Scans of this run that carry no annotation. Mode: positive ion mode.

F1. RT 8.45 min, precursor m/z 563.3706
m/z 563.379 | relInt 1000
m/z 561.394 | relInt 151
m/z 559.372 | relInt 84
m/z 548.495 | relInt 88
m/z 519.417 | relInt 84
m/z 293.800 | relInt 105
m/z 279.197 | relInt 95
m/z 267.193 | relInt 84
m/z 259.090 | relInt 92
m/z 226.963 | relInt 88

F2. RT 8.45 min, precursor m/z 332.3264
m/z 330.189 | relInt 400
m/z 301.174 | relInt 533
m/z 271.158 | relInt 383
m/z 240.268 | relInt 1000
m/z 226.123 | relInt 400
m/z 150.092 | relInt 392
m/z 117.065 | relInt 375
m/z 109.010 | relInt 550
m/z 91.053 | relInt 358
m/z 54.031 | relInt 392

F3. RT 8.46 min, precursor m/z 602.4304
m/z 600.422 | relInt 182
m/z 545.383 | relInt 617
m/z 493.282 | relInt 323
m/z 433.254 | relInt 250
m/z 226.080 | relInt 155
m/z 225.077 | relInt 1000
m/z 207.065 | relInt 344
m/z 179.070 | relInt 489
m/z 161.059 | relInt 328
m/z 133.065 | relInt 255

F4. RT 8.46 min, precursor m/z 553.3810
m/z 553.384 | relInt 1000
m/z 551.637 | relInt 109
m/z 550.632 | relInt 77
m/z 539.743 | relInt 74
m/z 518.927 | relInt 77
m/z 232.978 | relInt 71
m/z 197.970 | relInt 79
m/z 137.111 | relInt 68
m/z 104.944 | relInt 79
m/z 74.068 | relInt 70

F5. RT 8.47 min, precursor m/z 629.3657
m/z 629.372 | relInt 1000
m/z 627.439 | relInt 201
m/z 626.398 | relInt 237
m/z 554.379 | relInt 204
m/z 419.227 | relInt 182
m/z 412.878 | relInt 168
m/z 350.205 | relInt 161
m/z 218.921 | relInt 204
m/z 123.942 | relInt 172
m/z 95.082 | relInt 172

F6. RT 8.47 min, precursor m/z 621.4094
m/z 621.418 | relInt 1000
m/z 619.415 | relInt 146
m/z 589.455 | relInt 117
m/z 583.328 | relInt 117
m/z 553.390 | relInt 140
m/z 512.261 | relInt 101
m/z 488.439 | relInt 103
m/z 340.365 | relInt 101
m/z 301.150 | relInt 99
m/z 170.085 | relInt 105

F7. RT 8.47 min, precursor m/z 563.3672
m/z 561.395 | relInt 1000
m/z 533.312 | relInt 694
m/z 449.251 | relInt 736
m/z 395.750 | relInt 694
m/z 337.094 | relInt 847
m/z 317.702 | relInt 681
m/z 284.812 | relInt 639
m/z 270.215 | relInt 764
m/z 258.133 | relInt 694
m/z 226.945 | relInt 750

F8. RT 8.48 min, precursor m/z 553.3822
m/z 553.386 | relInt 1000
m/z 551.361 | relInt 113
m/z 550.625 | relInt 141
m/z 542.460 | relInt 80
m/z 512.386 | relInt 72
m/z 385.191 | relInt 147
m/z 206.114 | relInt 88
m/z 203.179 | relInt 73
m/z 122.096 | relInt 81
m/z 120.079 | relInt 80

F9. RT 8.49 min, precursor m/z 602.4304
m/z 600.428 | relInt 405
m/z 600.398 | relInt 317
m/z 599.378 | relInt 255
m/z 545.374 | relInt 353
m/z 493.270 | relInt 445
m/z 490.303 | relInt 467
m/z 488.293 | relInt 278
m/z 433.250 | relInt 288
m/z 225.075 | relInt 1000
m/z 179.067 | relInt 307

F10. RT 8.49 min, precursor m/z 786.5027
m/z 786.509 | relInt 1000
m/z 727.500 | relInt 175
m/z 726.491 | relInt 190
m/z 364.176 | relInt 156
m/z 346.159 | relInt 144
m/z 318.167 | relInt 202
m/z 300.155 | relInt 226
m/z 265.968 | relInt 154
m/z 254.160 | relInt 139
m/z 227.146 | relInt 131

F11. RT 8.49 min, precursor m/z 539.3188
m/z 539.322 | relInt 251
m/z 537.338 | relInt 262
m/z 499.264 | relInt 114
m/z 498.281 | relInt 492
m/z 497.275 | relInt 1000
m/z 442.215 | relInt 132
m/z 441.269 | relInt 145
m/z 441.210 | relInt 420
m/z 235.044 | relInt 95
m/z 158.963 | relInt 154

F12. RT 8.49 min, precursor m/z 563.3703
m/z 563.374 | relInt 1000
m/z 561.401 | relInt 440
m/z 561.366 | relInt 173
m/z 396.224 | relInt 122
m/z 355.296 | relInt 113
m/z 327.337 | relInt 131
m/z 191.176 | relInt 116
m/z 158.971 | relInt 131
m/z 156.153 | relInt 131
m/z 153.163 | relInt 113

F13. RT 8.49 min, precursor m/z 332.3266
m/z 332.327 | relInt 595
m/z 304.165 | relInt 423
m/z 241.272 | relInt 784
m/z 240.267 | relInt 1000
m/z 217.873 | relInt 387
m/z 201.887 | relInt 423
m/z 194.152 | relInt 450
m/z 171.086 | relInt 496
m/z 159.018 | relInt 378
m/z 137.136 | relInt 504

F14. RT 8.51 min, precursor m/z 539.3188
m/z 539.320 | relInt 62
m/z 537.328 | relInt 81
m/z 499.274 | relInt 94
m/z 498.280 | relInt 416
m/z 497.275 | relInt 1000
m/z 483.266 | relInt 35
m/z 442.214 | relInt 122
m/z 441.212 | relInt 273
m/z 386.160 | relInt 42
m/z 129.987 | relInt 42

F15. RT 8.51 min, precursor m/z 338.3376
m/z 209.189 | relInt 778
m/z 181.923 | relInt 513
m/z 163.151 | relInt 615
m/z 153.122 | relInt 479
m/z 135.121 | relInt 1000
m/z 128.100 | relInt 436
m/z 125.096 | relInt 461
m/z 123.117 | relInt 530
m/z 114.090 | relInt 547
m/z 95.078 | relInt 436

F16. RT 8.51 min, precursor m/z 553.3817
m/z 551.632 | relInt 366
m/z 551.494 | relInt 329
m/z 551.356 | relInt 1000
m/z 513.363 | relInt 292
m/z 311.108 | relInt 267
m/z 298.347 | relInt 298
m/z 242.198 | relInt 267
m/z 197.981 | relInt 317
m/z 158.955 | relInt 304
m/z 90.978 | relInt 292

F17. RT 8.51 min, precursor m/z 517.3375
m/z 515.426 | relInt 173
m/z 515.357 | relInt 170
m/z 364.173 | relInt 259
m/z 363.171 | relInt 533
m/z 308.111 | relInt 407
m/z 307.108 | relInt 733
m/z 253.055 | relInt 161
m/z 251.046 | relInt 1000
m/z 250.180 | relInt 163
m/z 225.043 | relInt 131

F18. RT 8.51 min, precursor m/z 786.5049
m/z 786.507 | relInt 1000
m/z 726.484 | relInt 197
m/z 666.461 | relInt 169
m/z 554.338 | relInt 268
m/z 498.276 | relInt 187
m/z 346.162 | relInt 522
m/z 328.153 | relInt 262
m/z 310.143 | relInt 275
m/z 300.158 | relInt 174
m/z 272.169 | relInt 203

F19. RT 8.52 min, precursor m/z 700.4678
m/z 700.468 | relInt 1000
m/z 641.463 | relInt 210
m/z 640.446 | relInt 548
m/z 588.341 | relInt 215
m/z 528.325 | relInt 346
m/z 445.249 | relInt 205
m/z 320.148 | relInt 444
m/z 274.138 | relInt 192
m/z 256.134 | relInt 488
m/z 228.141 | relInt 257

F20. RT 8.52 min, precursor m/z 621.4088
m/z 621.416 | relInt 1000
m/z 618.428 | relInt 134
m/z 560.425 | relInt 111
m/z 452.449 | relInt 109
m/z 404.963 | relInt 126
m/z 340.358 | relInt 126
m/z 311.299 | relInt 109
m/z 289.154 | relInt 130
m/z 243.939 | relInt 124
m/z 108.078 | relInt 284

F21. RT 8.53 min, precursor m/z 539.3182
m/z 539.322 | relInt 156
m/z 537.392 | relInt 116
m/z 537.350 | relInt 96
m/z 498.281 | relInt 325
m/z 497.275 | relInt 1000
m/z 442.223 | relInt 130
m/z 441.213 | relInt 237
m/z 282.274 | relInt 94
m/z 225.052 | relInt 94
m/z 129.985 | relInt 234

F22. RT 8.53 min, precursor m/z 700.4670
m/z 700.471 | relInt 1000
m/z 640.448 | relInt 306
m/z 528.335 | relInt 313
m/z 416.203 | relInt 245
m/z 320.148 | relInt 803
m/z 274.140 | relInt 243
m/z 261.106 | relInt 158
m/z 256.138 | relInt 234
m/z 246.151 | relInt 187
m/z 226.958 | relInt 163

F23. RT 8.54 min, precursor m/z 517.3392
m/z 515.424 | relInt 423
m/z 515.392 | relInt 309
m/z 475.296 | relInt 292
m/z 407.239 | relInt 1000
m/z 363.166 | relInt 646
m/z 295.113 | relInt 343
m/z 251.046 | relInt 377
m/z 175.952 | relInt 292
m/z 105.052 | relInt 286
m/z 84.893 | relInt 292

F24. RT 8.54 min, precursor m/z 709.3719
m/z 707.457 | relInt 1000
m/z 669.432 | relInt 420
m/z 621.366 | relInt 325
m/z 605.934 | relInt 363
m/z 595.339 | relInt 325
m/z 584.723 | relInt 388
m/z 563.374 | relInt 388
m/z 321.001 | relInt 331
m/z 226.956 | relInt 312
m/z 124.086 | relInt 318

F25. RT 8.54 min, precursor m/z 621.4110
m/z 621.412 | relInt 1000
m/z 619.422 | relInt 172
m/z 619.365 | relInt 195
m/z 618.417 | relInt 253
m/z 553.390 | relInt 125
m/z 387.195 | relInt 164
m/z 353.164 | relInt 133
m/z 330.188 | relInt 130
m/z 309.202 | relInt 125
m/z 234.191 | relInt 135

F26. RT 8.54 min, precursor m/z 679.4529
m/z 679.454 | relInt 1000
m/z 677.482 | relInt 278
m/z 677.442 | relInt 287
m/z 649.745 | relInt 173
m/z 439.198 | relInt 221
m/z 409.269 | relInt 167
m/z 383.139 | relInt 192
m/z 299.304 | relInt 170
m/z 221.824 | relInt 167
m/z 157.102 | relInt 177

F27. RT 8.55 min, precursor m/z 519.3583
m/z 519.362 | relInt 1000
m/z 517.824 | relInt 61
m/z 517.370 | relInt 108
m/z 489.146 | relInt 66
m/z 408.243 | relInt 185
m/z 407.239 | relInt 598
m/z 245.281 | relInt 60
m/z 149.140 | relInt 59
m/z 137.106 | relInt 55
m/z 111.938 | relInt 54

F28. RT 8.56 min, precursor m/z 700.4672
m/z 700.473 | relInt 1000
m/z 641.456 | relInt 142
m/z 640.446 | relInt 209
m/z 588.341 | relInt 121
m/z 528.328 | relInt 222
m/z 320.147 | relInt 183
m/z 292.159 | relInt 132
m/z 274.143 | relInt 314
m/z 256.135 | relInt 255
m/z 246.149 | relInt 128

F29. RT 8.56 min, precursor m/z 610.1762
m/z 401.982 | relInt 498
m/z 400.981 | relInt 1000
m/z 356.068 | relInt 498
m/z 355.070 | relInt 705
m/z 299.063 | relInt 636
m/z 285.011 | relInt 824
m/z 266.998 | relInt 563
m/z 222.083 | relInt 502
m/z 221.085 | relInt 755
m/z 149.046 | relInt 786

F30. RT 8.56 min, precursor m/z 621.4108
m/z 621.416 | relInt 1000
m/z 619.410 | relInt 311
m/z 619.378 | relInt 172
m/z 618.403 | relInt 120
m/z 618.133 | relInt 198
m/z 559.267 | relInt 116
m/z 340.357 | relInt 125
m/z 286.153 | relInt 118
m/z 282.040 | relInt 149
m/z 221.081 | relInt 156

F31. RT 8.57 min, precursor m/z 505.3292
m/z 505.331 | relInt 1000
m/z 456.476 | relInt 220
m/z 397.231 | relInt 311
m/z 391.271 | relInt 191
m/z 262.873 | relInt 228
m/z 187.144 | relInt 212
m/z 155.065 | relInt 228
m/z 148.982 | relInt 212
m/z 147.098 | relInt 191
m/z 56.041 | relInt 216

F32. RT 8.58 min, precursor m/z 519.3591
m/z 519.365 | relInt 1000
m/z 517.371 | relInt 54
m/z 512.320 | relInt 33
m/z 463.303 | relInt 40
m/z 455.550 | relInt 35
m/z 409.244 | relInt 58
m/z 408.246 | relInt 130
m/z 407.239 | relInt 533
m/z 295.113 | relInt 76
m/z 170.119 | relInt 35

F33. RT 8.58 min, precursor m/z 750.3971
m/z 713.380 | relInt 39
m/z 712.381 | relInt 179
m/z 711.380 | relInt 497
m/z 710.385 | relInt 371
m/z 709.379 | relInt 1000
m/z 695.352 | relInt 122
m/z 694.355 | relInt 46
m/z 693.349 | relInt 198
m/z 653.319 | relInt 53
m/z 521.223 | relInt 37

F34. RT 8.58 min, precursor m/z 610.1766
m/z 356.067 | relInt 476
m/z 355.069 | relInt 763
m/z 299.060 | relInt 513
m/z 286.009 | relInt 429
m/z 285.011 | relInt 951
m/z 281.052 | relInt 584
m/z 267.004 | relInt 731
m/z 221.085 | relInt 557
m/z 149.046 | relInt 1000
m/z 147.068 | relInt 364

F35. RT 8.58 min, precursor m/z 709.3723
m/z 709.377 | relInt 503
m/z 707.466 | relInt 1000
m/z 692.900 | relInt 276
m/z 669.432 | relInt 416
m/z 651.473 | relInt 270
m/z 556.354 | relInt 308
m/z 226.962 | relInt 276
m/z 213.152 | relInt 260
m/z 129.988 | relInt 292
m/z 129.861 | relInt 368

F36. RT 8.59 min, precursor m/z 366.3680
m/z 307.110 | relInt 202
m/z 284.292 | relInt 1000
m/z 256.151 | relInt 166
m/z 207.171 | relInt 173
m/z 200.164 | relInt 357
m/z 184.891 | relInt 267
m/z 182.157 | relInt 173
m/z 175.129 | relInt 184
m/z 144.098 | relInt 307
m/z 102.095 | relInt 195

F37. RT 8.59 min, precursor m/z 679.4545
m/z 679.461 | relInt 1000
m/z 677.455 | relInt 134
m/z 567.312 | relInt 136
m/z 519.364 | relInt 129
m/z 512.276 | relInt 124
m/z 511.267 | relInt 179
m/z 320.867 | relInt 124
m/z 189.170 | relInt 156
m/z 174.127 | relInt 119
m/z 157.109 | relInt 144

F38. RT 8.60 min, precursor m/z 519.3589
m/z 519.366 | relInt 1000
m/z 517.377 | relInt 279
m/z 516.371 | relInt 135
m/z 505.334 | relInt 108
m/z 455.241 | relInt 124
m/z 408.231 | relInt 137
m/z 407.241 | relInt 489
m/z 233.145 | relInt 117
m/z 129.993 | relInt 128
m/z 95.087 | relInt 186

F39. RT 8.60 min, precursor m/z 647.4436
m/z 645.495 | relInt 877
m/z 608.446 | relInt 534
m/z 581.515 | relInt 600
m/z 536.326 | relInt 1000
m/z 535.332 | relInt 877
m/z 441.292 | relInt 943
m/z 292.128 | relInt 495
m/z 291.118 | relInt 905
m/z 251.092 | relInt 553
m/z 122.989 | relInt 534

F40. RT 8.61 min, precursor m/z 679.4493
m/z 679.453 | relInt 1000
m/z 677.456 | relInt 406
m/z 458.351 | relInt 297
m/z 391.255 | relInt 292
m/z 382.138 | relInt 286
m/z 341.008 | relInt 260
m/z 320.150 | relInt 270
m/z 271.027 | relInt 319
m/z 270.058 | relInt 265
m/z 173.118 | relInt 265

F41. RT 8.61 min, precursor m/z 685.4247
m/z 685.434 | relInt 1000
m/z 683.419 | relInt 195
m/z 468.962 | relInt 166
m/z 360.038 | relInt 235
m/z 359.033 | relInt 160
m/z 341.020 | relInt 192
m/z 221.084 | relInt 209
m/z 199.104 | relInt 163
m/z 147.064 | relInt 289
m/z 104.037 | relInt 175

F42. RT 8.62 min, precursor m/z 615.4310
m/z 503.317 | relInt 401
m/z 502.317 | relInt 1000
m/z 390.196 | relInt 287
m/z 372.169 | relInt 283
m/z 358.065 | relInt 299
m/z 355.077 | relInt 502
m/z 300.056 | relInt 312
m/z 299.059 | relInt 287
m/z 287.015 | relInt 401
m/z 149.045 | relInt 405

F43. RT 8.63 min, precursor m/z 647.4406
m/z 647.449 | relInt 1000
m/z 609.419 | relInt 154
m/z 608.415 | relInt 430
m/z 535.325 | relInt 276
m/z 441.295 | relInt 156
m/z 441.254 | relInt 130
m/z 424.205 | relInt 169
m/z 406.211 | relInt 132
m/z 291.123 | relInt 166
m/z 161.135 | relInt 188

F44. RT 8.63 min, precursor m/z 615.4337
m/z 615.440 | relInt 792
m/z 613.398 | relInt 322
m/z 612.420 | relInt 258
m/z 503.308 | relInt 495
m/z 502.310 | relInt 1000
m/z 390.183 | relInt 353
m/z 356.063 | relInt 346
m/z 285.009 | relInt 286
m/z 222.074 | relInt 265
m/z 149.065 | relInt 364

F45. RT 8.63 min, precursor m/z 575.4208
m/z 573.471 | relInt 773
m/z 573.399 | relInt 1000
m/z 509.362 | relInt 433
m/z 489.328 | relInt 423
m/z 464.311 | relInt 485
m/z 409.242 | relInt 443
m/z 321.198 | relInt 423
m/z 309.668 | relInt 485
m/z 237.054 | relInt 505
m/z 185.886 | relInt 443

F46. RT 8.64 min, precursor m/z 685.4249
m/z 685.434 | relInt 1000
m/z 683.425 | relInt 481
m/z 361.022 | relInt 491
m/z 359.029 | relInt 403
m/z 355.069 | relInt 468
m/z 285.010 | relInt 417
m/z 281.051 | relInt 356
m/z 221.081 | relInt 477
m/z 167.062 | relInt 366
m/z 147.067 | relInt 421

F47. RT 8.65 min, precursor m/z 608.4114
m/z 608.419 | relInt 1000
m/z 400.983 | relInt 191
m/z 355.068 | relInt 380
m/z 299.059 | relInt 281
m/z 285.006 | relInt 357
m/z 281.048 | relInt 229
m/z 267.000 | relInt 295
m/z 239.092 | relInt 270
m/z 221.083 | relInt 386
m/z 149.043 | relInt 331

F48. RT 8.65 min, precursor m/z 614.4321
m/z 614.433 | relInt 1000
m/z 612.422 | relInt 230
m/z 503.319 | relInt 352
m/z 502.307 | relInt 575
m/z 390.189 | relInt 214
m/z 357.065 | relInt 216
m/z 356.065 | relInt 328
m/z 287.008 | relInt 416
m/z 267.993 | relInt 211
m/z 147.065 | relInt 416

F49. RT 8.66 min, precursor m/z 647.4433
m/z 647.451 | relInt 622
m/z 609.425 | relInt 378
m/z 608.417 | relInt 1000
m/z 536.314 | relInt 94
m/z 535.319 | relInt 129
m/z 517.318 | relInt 104
m/z 441.294 | relInt 88
m/z 309.135 | relInt 95
m/z 235.052 | relInt 177
m/z 147.115 | relInt 112

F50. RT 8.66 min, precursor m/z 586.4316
m/z 531.367 | relInt 233
m/z 530.372 | relInt 298
m/z 475.316 | relInt 620
m/z 474.310 | relInt 1000
m/z 419.244 | relInt 252
m/z 418.246 | relInt 475
m/z 362.189 | relInt 967
m/z 307.129 | relInt 262
m/z 306.121 | relInt 682
m/z 250.069 | relInt 390

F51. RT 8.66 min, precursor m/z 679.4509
m/z 679.455 | relInt 1000
m/z 592.472 | relInt 177
m/z 495.253 | relInt 289
m/z 393.277 | relInt 212
m/z 381.129 | relInt 227
m/z 325.079 | relInt 285
m/z 314.907 | relInt 238
m/z 291.113 | relInt 181
m/z 271.155 | relInt 246
m/z 228.090 | relInt 208

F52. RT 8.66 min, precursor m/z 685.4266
m/z 685.433 | relInt 1000
m/z 509.344 | relInt 231
m/z 359.026 | relInt 225
m/z 343.993 | relInt 174
m/z 343.006 | relInt 237
m/z 341.020 | relInt 260
m/z 287.022 | relInt 177
m/z 221.081 | relInt 250
m/z 205.061 | relInt 177
m/z 148.065 | relInt 174

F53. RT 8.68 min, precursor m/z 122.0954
m/z 122.094 | relInt 559
m/z 120.079 | relInt 210
m/z 108.085 | relInt 215
m/z 107.071 | relInt 1000
m/z 107.011 | relInt 177
m/z 106.065 | relInt 791
m/z 105.847 | relInt 231
m/z 95.076 | relInt 129
m/z 94.035 | relInt 108
m/z 92.052 | relInt 167

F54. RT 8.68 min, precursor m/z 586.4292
m/z 531.353 | relInt 190
m/z 530.371 | relInt 473
m/z 475.316 | relInt 355
m/z 474.314 | relInt 1000
m/z 418.250 | relInt 902
m/z 417.716 | relInt 116
m/z 363.188 | relInt 337
m/z 362.186 | relInt 496
m/z 306.127 | relInt 424
m/z 250.063 | relInt 198

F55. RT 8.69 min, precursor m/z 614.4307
m/z 521.228 | relInt 734
m/z 358.070 | relInt 476
m/z 357.067 | relInt 427
m/z 333.063 | relInt 1000
m/z 282.054 | relInt 434
m/z 281.050 | relInt 524
m/z 267.002 | relInt 531
m/z 222.083 | relInt 420
m/z 149.047 | relInt 895
m/z 147.063 | relInt 399

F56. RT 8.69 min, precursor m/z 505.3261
m/z 505.333 | relInt 1000
m/z 503.305 | relInt 156
m/z 499.208 | relInt 173
m/z 393.211 | relInt 192
m/z 372.982 | relInt 163
m/z 353.131 | relInt 153
m/z 320.228 | relInt 147
m/z 168.986 | relInt 143
m/z 165.063 | relInt 147
m/z 129.983 | relInt 150

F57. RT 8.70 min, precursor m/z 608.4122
m/z 605.424 | relInt 707
m/z 566.274 | relInt 520
m/z 355.069 | relInt 677
m/z 335.062 | relInt 1000
m/z 317.053 | relInt 929
m/z 299.063 | relInt 546
m/z 285.011 | relInt 748
m/z 267.005 | relInt 960
m/z 221.086 | relInt 546
m/z 149.043 | relInt 955

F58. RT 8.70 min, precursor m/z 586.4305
m/z 531.382 | relInt 161
m/z 530.374 | relInt 158
m/z 475.318 | relInt 416
m/z 474.313 | relInt 1000
m/z 418.251 | relInt 392
m/z 363.192 | relInt 166
m/z 362.186 | relInt 387
m/z 306.126 | relInt 316
m/z 282.169 | relInt 111
m/z 250.065 | relInt 114

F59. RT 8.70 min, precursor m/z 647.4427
m/z 647.447 | relInt 265
m/z 645.492 | relInt 90
m/z 609.423 | relInt 573
m/z 608.417 | relInt 1000
m/z 446.223 | relInt 82
m/z 441.286 | relInt 83
m/z 434.819 | relInt 86
m/z 394.235 | relInt 87
m/z 330.171 | relInt 70
m/z 291.114 | relInt 125

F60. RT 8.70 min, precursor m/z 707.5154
m/z 681.007 | relInt 151
m/z 586.440 | relInt 318
m/z 530.377 | relInt 189
m/z 476.322 | relInt 183
m/z 474.312 | relInt 375
m/z 418.253 | relInt 402
m/z 306.114 | relInt 251
m/z 123.096 | relInt 205
m/z 122.097 | relInt 1000
m/z 107.075 | relInt 202

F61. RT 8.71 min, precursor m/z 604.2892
m/z 565.266 | relInt 477
m/z 564.277 | relInt 339
m/z 563.271 | relInt 672
m/z 335.067 | relInt 251
m/z 334.077 | relInt 301
m/z 333.070 | relInt 924
m/z 317.054 | relInt 368
m/z 317.026 | relInt 427
m/z 315.056 | relInt 1000
m/z 299.030 | relInt 377

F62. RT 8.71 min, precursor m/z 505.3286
m/z 503.389 | relInt 1000
m/z 475.289 | relInt 587
m/z 397.245 | relInt 707
m/z 348.186 | relInt 600
m/z 285.932 | relInt 600
m/z 264.714 | relInt 613
m/z 263.753 | relInt 600
m/z 186.892 | relInt 573
m/z 185.887 | relInt 627
m/z 147.105 | relInt 680

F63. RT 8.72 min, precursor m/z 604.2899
m/z 601.469 | relInt 253
m/z 565.273 | relInt 297
m/z 564.267 | relInt 431
m/z 563.270 | relInt 1000
m/z 335.062 | relInt 625
m/z 333.067 | relInt 685
m/z 317.057 | relInt 334
m/z 315.055 | relInt 666
m/z 301.030 | relInt 331
m/z 299.024 | relInt 275

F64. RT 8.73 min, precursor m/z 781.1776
m/z 779.536 | relInt 583
m/z 651.431 | relInt 651
m/z 487.986 | relInt 689
m/z 355.075 | relInt 622
m/z 301.060 | relInt 758
m/z 300.076 | relInt 534
m/z 285.001 | relInt 1000
m/z 281.052 | relInt 534
m/z 194.174 | relInt 583
m/z 129.991 | relInt 622

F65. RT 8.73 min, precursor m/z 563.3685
m/z 561.387 | relInt 807
m/z 561.368 | relInt 1000
m/z 544.762 | relInt 554
m/z 533.380 | relInt 542
m/z 371.259 | relInt 578
m/z 359.137 | relInt 590
m/z 310.327 | relInt 530
m/z 310.249 | relInt 602
m/z 225.011 | relInt 530
m/z 151.975 | relInt 626

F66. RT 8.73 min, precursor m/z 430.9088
m/z 429.315 | relInt 978
m/z 327.961 | relInt 478
m/z 293.210 | relInt 467
m/z 207.884 | relInt 457
m/z 163.057 | relInt 576
m/z 160.115 | relInt 587
m/z 158.962 | relInt 1000
m/z 148.077 | relInt 457
m/z 119.043 | relInt 500
m/z 71.888 | relInt 500

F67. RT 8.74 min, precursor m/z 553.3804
m/z 553.375 | relInt 641
m/z 551.638 | relInt 718
m/z 551.490 | relInt 374
m/z 551.407 | relInt 550
m/z 551.350 | relInt 1000
m/z 550.636 | relInt 565
m/z 550.323 | relInt 397
m/z 268.297 | relInt 496
m/z 158.961 | relInt 397
m/z 113.965 | relInt 374

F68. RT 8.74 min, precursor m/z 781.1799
m/z 781.187 | relInt 1000
m/z 779.508 | relInt 178
m/z 698.427 | relInt 141
m/z 649.437 | relInt 153
m/z 361.041 | relInt 162
m/z 356.068 | relInt 248
m/z 300.059 | relInt 176
m/z 285.006 | relInt 144
m/z 122.098 | relInt 271
m/z 101.056 | relInt 137

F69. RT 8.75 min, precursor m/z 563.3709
m/z 563.376 | relInt 1000
m/z 561.539 | relInt 148
m/z 561.394 | relInt 448
m/z 511.819 | relInt 146
m/z 300.225 | relInt 124
m/z 271.308 | relInt 143
m/z 226.953 | relInt 192
m/z 158.979 | relInt 143
m/z 129.988 | relInt 143
m/z 98.049 | relInt 121

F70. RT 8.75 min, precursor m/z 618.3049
m/z 523.221 | relInt 272
m/z 522.221 | relInt 140
m/z 521.224 | relInt 422
m/z 336.059 | relInt 152
m/z 335.066 | relInt 357
m/z 334.073 | relInt 186
m/z 333.067 | relInt 1000
m/z 317.051 | relInt 475
m/z 316.062 | relInt 149
m/z 315.054 | relInt 583

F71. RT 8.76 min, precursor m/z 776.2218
m/z 772.271 | relInt 277
m/z 371.108 | relInt 325
m/z 357.075 | relInt 413
m/z 356.064 | relInt 498
m/z 355.070 | relInt 989
m/z 341.028 | relInt 269
m/z 299.068 | relInt 1000
m/z 282.055 | relInt 369
m/z 268.001 | relInt 295
m/z 266.997 | relInt 317

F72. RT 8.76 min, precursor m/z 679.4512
m/z 677.799 | relInt 516
m/z 677.440 | relInt 1000
m/z 578.618 | relInt 506
m/z 487.427 | relInt 637
m/z 459.300 | relInt 494
m/z 393.097 | relInt 571
m/z 389.255 | relInt 626
m/z 325.078 | relInt 682
m/z 135.000 | relInt 538
m/z 87.057 | relInt 516

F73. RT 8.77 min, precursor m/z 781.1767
m/z 781.181 | relInt 1000
m/z 778.164 | relInt 297
m/z 483.318 | relInt 297
m/z 443.242 | relInt 313
m/z 398.736 | relInt 351
m/z 337.191 | relInt 319
m/z 286.015 | relInt 406
m/z 238.960 | relInt 346
m/z 213.102 | relInt 303
m/z 148.060 | relInt 324

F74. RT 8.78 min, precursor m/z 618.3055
m/z 523.230 | relInt 332
m/z 521.220 | relInt 632
m/z 335.062 | relInt 332
m/z 333.066 | relInt 1000
m/z 317.057 | relInt 427
m/z 317.048 | relInt 359
m/z 315.056 | relInt 991
m/z 301.022 | relInt 304
m/z 299.022 | relInt 482
m/z 273.075 | relInt 368

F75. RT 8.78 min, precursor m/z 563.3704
m/z 563.371 | relInt 1000
m/z 561.392 | relInt 218
m/z 560.501 | relInt 103
m/z 507.339 | relInt 97
m/z 501.362 | relInt 97
m/z 465.175 | relInt 108
m/z 226.956 | relInt 97
m/z 221.087 | relInt 97
m/z 217.045 | relInt 112
m/z 107.084 | relInt 116

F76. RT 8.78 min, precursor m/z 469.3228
m/z 467.295 | relInt 895
m/z 356.223 | relInt 790
m/z 324.219 | relInt 842
m/z 226.956 | relInt 930
m/z 197.164 | relInt 790
m/z 171.151 | relInt 842
m/z 158.967 | relInt 895
m/z 145.099 | relInt 825
m/z 137.124 | relInt 842
m/z 129.991 | relInt 1000

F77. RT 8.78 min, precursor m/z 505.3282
m/z 505.334 | relInt 1000
m/z 503.311 | relInt 122
m/z 431.256 | relInt 128
m/z 421.352 | relInt 142
m/z 370.220 | relInt 148
m/z 287.151 | relInt 134
m/z 266.978 | relInt 128
m/z 164.920 | relInt 128
m/z 158.961 | relInt 137
m/z 121.102 | relInt 140

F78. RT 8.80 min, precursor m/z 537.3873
m/z 534.824 | relInt 926
m/z 370.211 | relInt 866
m/z 369.200 | relInt 851
m/z 342.202 | relInt 717
m/z 318.790 | relInt 1000
m/z 303.791 | relInt 762
m/z 291.950 | relInt 731
m/z 282.051 | relInt 776
m/z 268.754 | relInt 791
m/z 184.886 | relInt 717

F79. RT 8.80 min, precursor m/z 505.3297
m/z 505.336 | relInt 1000
m/z 503.306 | relInt 278
m/z 333.190 | relInt 191
m/z 317.134 | relInt 209
m/z 287.151 | relInt 209
m/z 225.050 | relInt 191
m/z 199.083 | relInt 222
m/z 163.149 | relInt 235
m/z 135.023 | relInt 322
m/z 127.043 | relInt 187

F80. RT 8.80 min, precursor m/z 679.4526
m/z 679.454 | relInt 1000
m/z 677.458 | relInt 419
m/z 391.205 | relInt 233
m/z 381.134 | relInt 281
m/z 304.124 | relInt 281
m/z 267.001 | relInt 238
m/z 243.014 | relInt 310
m/z 195.140 | relInt 257
m/z 147.127 | relInt 229
m/z 139.087 | relInt 276

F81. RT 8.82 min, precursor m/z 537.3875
m/z 537.394 | relInt 1000
m/z 535.495 | relInt 112
m/z 504.578 | relInt 93
m/z 503.313 | relInt 93
m/z 479.380 | relInt 91
m/z 421.345 | relInt 110
m/z 369.204 | relInt 98
m/z 357.122 | relInt 93
m/z 129.990 | relInt 152
m/z 98.032 | relInt 93

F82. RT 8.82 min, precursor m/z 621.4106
m/z 621.417 | relInt 1000
m/z 619.412 | relInt 211
m/z 579.336 | relInt 297
m/z 578.336 | relInt 163
m/z 577.337 | relInt 187
m/z 410.152 | relInt 362
m/z 409.148 | relInt 288
m/z 242.960 | relInt 751
m/z 240.959 | relInt 220
m/z 225.962 | relInt 196

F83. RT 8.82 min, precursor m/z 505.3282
m/z 505.331 | relInt 1000
m/z 503.373 | relInt 168
m/z 502.377 | relInt 168
m/z 438.241 | relInt 168
m/z 376.215 | relInt 168
m/z 338.121 | relInt 181
m/z 260.096 | relInt 190
m/z 254.205 | relInt 203
m/z 186.100 | relInt 190
m/z 134.100 | relInt 203

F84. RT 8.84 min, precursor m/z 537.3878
m/z 537.394 | relInt 1000
m/z 535.478 | relInt 28
m/z 535.342 | relInt 47
m/z 513.816 | relInt 25
m/z 436.160 | relInt 28
m/z 318.795 | relInt 28
m/z 287.999 | relInt 24
m/z 287.138 | relInt 27
m/z 165.970 | relInt 24
m/z 120.081 | relInt 32

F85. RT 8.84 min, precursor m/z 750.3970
m/z 713.386 | relInt 40
m/z 712.380 | relInt 148
m/z 711.377 | relInt 521
m/z 710.380 | relInt 474
m/z 709.380 | relInt 1000
m/z 695.352 | relInt 64
m/z 694.355 | relInt 84
m/z 693.349 | relInt 229
m/z 653.315 | relInt 48
m/z 487.182 | relInt 68

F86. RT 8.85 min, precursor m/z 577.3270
m/z 575.376 | relInt 840
m/z 445.290 | relInt 496
m/z 410.146 | relInt 622
m/z 409.150 | relInt 1000
m/z 333.365 | relInt 462
m/z 241.959 | relInt 555
m/z 240.960 | relInt 622
m/z 198.932 | relInt 471
m/z 178.187 | relInt 445
m/z 115.017 | relInt 496

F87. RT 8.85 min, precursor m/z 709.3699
m/z 707.467 | relInt 1000
m/z 707.123 | relInt 331
m/z 706.816 | relInt 381
m/z 706.503 | relInt 538
m/z 695.626 | relInt 363
m/z 695.377 | relInt 356
m/z 640.445 | relInt 413
m/z 587.012 | relInt 344
m/z 556.480 | relInt 350
m/z 537.389 | relInt 519

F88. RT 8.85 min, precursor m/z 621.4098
m/z 621.416 | relInt 814
m/z 579.333 | relInt 357
m/z 578.344 | relInt 253
m/z 577.338 | relInt 360
m/z 411.140 | relInt 248
m/z 410.153 | relInt 234
m/z 409.148 | relInt 525
m/z 242.958 | relInt 650
m/z 241.963 | relInt 352
m/z 240.959 | relInt 1000

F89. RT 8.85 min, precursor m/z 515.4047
m/z 512.386 | relInt 440
m/z 496.340 | relInt 414
m/z 409.785 | relInt 422
m/z 326.798 | relInt 396
m/z 259.788 | relInt 405
m/z 161.023 | relInt 379
m/z 143.016 | relInt 1000
m/z 121.098 | relInt 405
m/z 115.026 | relInt 689
m/z 97.086 | relInt 388

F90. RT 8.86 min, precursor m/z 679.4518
m/z 679.459 | relInt 1000
m/z 677.495 | relInt 233
m/z 677.454 | relInt 233
m/z 677.198 | relInt 161
m/z 538.399 | relInt 137
m/z 467.794 | relInt 146
m/z 218.135 | relInt 127
m/z 214.115 | relInt 137
m/z 134.100 | relInt 127
m/z 122.095 | relInt 245

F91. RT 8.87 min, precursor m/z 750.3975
m/z 712.379 | relInt 188
m/z 711.382 | relInt 645
m/z 710.387 | relInt 462
m/z 709.380 | relInt 1000
m/z 696.349 | relInt 58
m/z 695.350 | relInt 89
m/z 694.351 | relInt 89
m/z 693.345 | relInt 131
m/z 653.318 | relInt 48
m/z 387.206 | relInt 37

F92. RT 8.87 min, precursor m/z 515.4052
m/z 513.409 | relInt 384
m/z 462.437 | relInt 220
m/z 318.159 | relInt 259
m/z 161.029 | relInt 427
m/z 145.003 | relInt 246
m/z 143.015 | relInt 1000
m/z 133.040 | relInt 237
m/z 119.085 | relInt 228
m/z 115.021 | relInt 392
m/z 104.999 | relInt 754

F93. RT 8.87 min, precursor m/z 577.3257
m/z 575.418 | relInt 313
m/z 575.387 | relInt 214
m/z 574.405 | relInt 214
m/z 411.146 | relInt 248
m/z 409.150 | relInt 396
m/z 242.956 | relInt 541
m/z 240.959 | relInt 1000
m/z 188.945 | relInt 277
m/z 186.949 | relInt 208
m/z 168.936 | relInt 373

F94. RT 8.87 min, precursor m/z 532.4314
m/z 369.202 | relInt 239
m/z 219.215 | relInt 226
m/z 181.087 | relInt 222
m/z 161.029 | relInt 213
m/z 145.011 | relInt 230
m/z 144.017 | relInt 197
m/z 143.017 | relInt 1000
m/z 115.020 | relInt 423
m/z 105.000 | relInt 213
m/z 89.007 | relInt 209

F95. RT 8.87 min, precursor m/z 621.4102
m/z 621.418 | relInt 1000
m/z 580.335 | relInt 234
m/z 579.327 | relInt 315
m/z 578.335 | relInt 235
m/z 577.330 | relInt 382
m/z 537.386 | relInt 221
m/z 411.147 | relInt 471
m/z 409.141 | relInt 286
m/z 242.957 | relInt 525
m/z 240.957 | relInt 549

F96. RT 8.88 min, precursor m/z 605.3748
m/z 603.455 | relInt 205
m/z 603.389 | relInt 247
m/z 602.931 | relInt 193
m/z 602.467 | relInt 213
m/z 540.200 | relInt 193
m/z 539.390 | relInt 209
m/z 538.396 | relInt 376
m/z 537.391 | relInt 1000
m/z 301.177 | relInt 247
m/z 250.137 | relInt 188

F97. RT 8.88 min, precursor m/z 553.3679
m/z 551.795 | relInt 291
m/z 551.641 | relInt 285
m/z 551.495 | relInt 514
m/z 551.453 | relInt 313
m/z 551.360 | relInt 458
m/z 550.709 | relInt 285
m/z 550.622 | relInt 1000
m/z 451.227 | relInt 296
m/z 355.169 | relInt 296
m/z 315.177 | relInt 296

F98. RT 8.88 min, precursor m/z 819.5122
m/z 819.520 | relInt 962
m/z 817.555 | relInt 723
m/z 816.555 | relInt 786
m/z 759.492 | relInt 729
m/z 589.406 | relInt 535
m/z 305.101 | relInt 1000
m/z 287.096 | relInt 918
m/z 277.104 | relInt 616
m/z 231.103 | relInt 755
m/z 162.131 | relInt 635

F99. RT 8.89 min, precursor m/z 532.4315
m/z 530.441 | relInt 91
m/z 529.362 | relInt 81
m/z 487.323 | relInt 108
m/z 329.217 | relInt 81
m/z 144.015 | relInt 132
m/z 143.017 | relInt 1000
m/z 123.119 | relInt 85
m/z 117.024 | relInt 90
m/z 115.021 | relInt 113
m/z 105.000 | relInt 204

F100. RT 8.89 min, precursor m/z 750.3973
m/z 712.373 | relInt 178
m/z 711.380 | relInt 484
m/z 710.382 | relInt 365
m/z 709.376 | relInt 1000
m/z 694.357 | relInt 61
m/z 693.347 | relInt 188
m/z 487.183 | relInt 75
m/z 387.208 | relInt 56
m/z 331.154 | relInt 65
m/z 116.095 | relInt 50

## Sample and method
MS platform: maXis
Study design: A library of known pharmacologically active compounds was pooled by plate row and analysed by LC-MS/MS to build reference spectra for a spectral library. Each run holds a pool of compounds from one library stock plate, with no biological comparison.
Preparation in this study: Stock compounds (10 mM DMSO) pooled per row into methanol, diluted to 10 µM; Kinetex C18 column, 7 min water-acetonitrile gradient with 0.1% formic acid; Bruker maXis qTOF, positive ESI, data-dependent MS/MS.
Sample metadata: dose: 10 µM; extract: methanol; run type: standard
Dataset: NIH Pharmacologically Active Library
